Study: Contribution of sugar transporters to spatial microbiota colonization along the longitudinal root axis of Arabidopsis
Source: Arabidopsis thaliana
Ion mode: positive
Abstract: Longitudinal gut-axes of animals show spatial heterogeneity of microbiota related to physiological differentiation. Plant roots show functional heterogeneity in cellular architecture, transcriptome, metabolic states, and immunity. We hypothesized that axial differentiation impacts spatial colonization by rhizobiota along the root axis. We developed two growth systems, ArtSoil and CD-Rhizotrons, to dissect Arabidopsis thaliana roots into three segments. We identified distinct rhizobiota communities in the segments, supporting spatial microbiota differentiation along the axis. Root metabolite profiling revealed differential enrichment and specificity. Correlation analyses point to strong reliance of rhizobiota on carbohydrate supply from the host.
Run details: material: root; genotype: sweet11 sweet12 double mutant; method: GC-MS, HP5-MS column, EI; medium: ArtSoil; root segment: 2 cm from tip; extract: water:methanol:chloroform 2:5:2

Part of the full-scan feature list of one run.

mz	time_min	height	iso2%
251.0	21.95	3.4e3	-
116.0	21.95	3.2e3	-
333.1	21.95	3.2e3	22
113.0	21.95	2.7e3	-
259.1	21.95	2.6e3	-
317.1	21.95	2.3e3	-
323.1	21.95	2.2e3	-
141.0	21.95	2.0e3	-
227.1	21.95	1.9e3	-
139.0	21.95	1.9e3	-
190.0	21.99	2.5e3	-
230.1	21.99	1.1e4	-
433.2	21.99	1.0e4	-
318.1	21.99	9.4e3	-
434.2	21.99	5.0e3	-
306.1	21.99	4.5e3	-
344.1	21.99	2.6e3	-
305.1	21.99	9.9e3	-
265.1	21.99	7.7e3	-
319.2	21.99	7.7e3	-
293.1	21.99	5.9e3	-
320.1	21.99	3.2e3	-
291.1	21.99	3.2e3	-
332.1	21.99	3.2e3	-
435.2	21.99	2.7e3	-
345.1	21.99	2.5e3	-
523.3	21.99	2.3e3	-
307.0	21.99	2.2e3	-
280.0	22.09	1.9e3	-
87.0	22.15	2.9e3	-
271.0	22.15	2.1e3	-
145.1	22.15	8.3e3	-
249.0	22.15	4.3e3	-
487.1	22.15	3.1e3	-
265.0	22.15	1.5e4	-
325.0	22.15	1.4e4	-
279.1	22.15	1.2e4	-
205.0	22.15	1.2e4	-
417.1	22.15	7.7e3	13
206.1	22.15	6.9e3	-
475.0	22.15	6.7e3	-
266.0	22.15	4.7e3	-
251.0	22.15	4.2e3	-
535.0	22.15	4.0e3	-
235.0	22.15	4.0e3	-
385.0	22.15	3.4e3	-
210.0	22.15	3.3e3	-
462.0	22.15	3.3e3	-
443.1	22.15	3.1e3	-
285.0	22.15	2.6e3	-
563.1	22.15	2.4e3	-
533.0	22.15	2.4e3	-
323.0	22.15	2.4e3	-
383.0	22.15	2.2e3	-
345.0	22.15	1.9e3	-
339.0	22.16	1.1e4	-
399.0	22.16	9.2e3	-
489.1	22.16	7.2e3	-
280.1	22.16	6.5e3	-
461.0	22.16	6.3e3	-
577.2	22.16	6.2e3	-
413.1	22.16	5.4e3	-
353.1	22.16	5.2e3	-
459.0	22.16	4.6e3	-
414.1	22.16	2.8e3	-
473.0	22.16	2.7e3	-
579.2	22.16	2.6e3	28
491.0	22.16	2.3e3	20
462.9	22.16	2.2e3	20
225.0	22.16	2.1e3	-
311.0	22.16	2.0e3	-
477.0	22.16	2.3e3	-
361.1	22.18	4.3e3	25
231.0	22.18	2.0e3	-
230.1	22.19	5.4e3	-
243.1	22.19	3.4e3	-
315.1	22.19	1.0e4	21
169.0	22.19	9.7e3	11
299.1	22.19	6.1e3	20
258.0	22.19	3.1e3	-
236.0	22.19	2.4e3	-
467.4	22.32	2.6e3	-
218.1	22.32	8.0e3	-
203.0	22.32	2.6e3	-
315.1	22.39	2.8e3	-
316.1	22.41	2.1e3	-
361.1	22.42	2.9e3	25
206.0	22.42	2.0e3	-
378.2	22.43	4.0e3	15
450.2	22.43	2.6e3	-
455.4	22.53	3.7e3	16
206.0	22.56	2.0e3	-
134.0	22.68	5.6e3	-
119.0	22.68	7.1e3	-
227.0	22.70	2.0e3	-
361.2	22.75	8.6e3	20
264.1	22.75	3.8e3	-
271.1	22.75	2.9e3	-
169.0	22.75	3.6e3	-
206.1	22.75	2.5e3	-
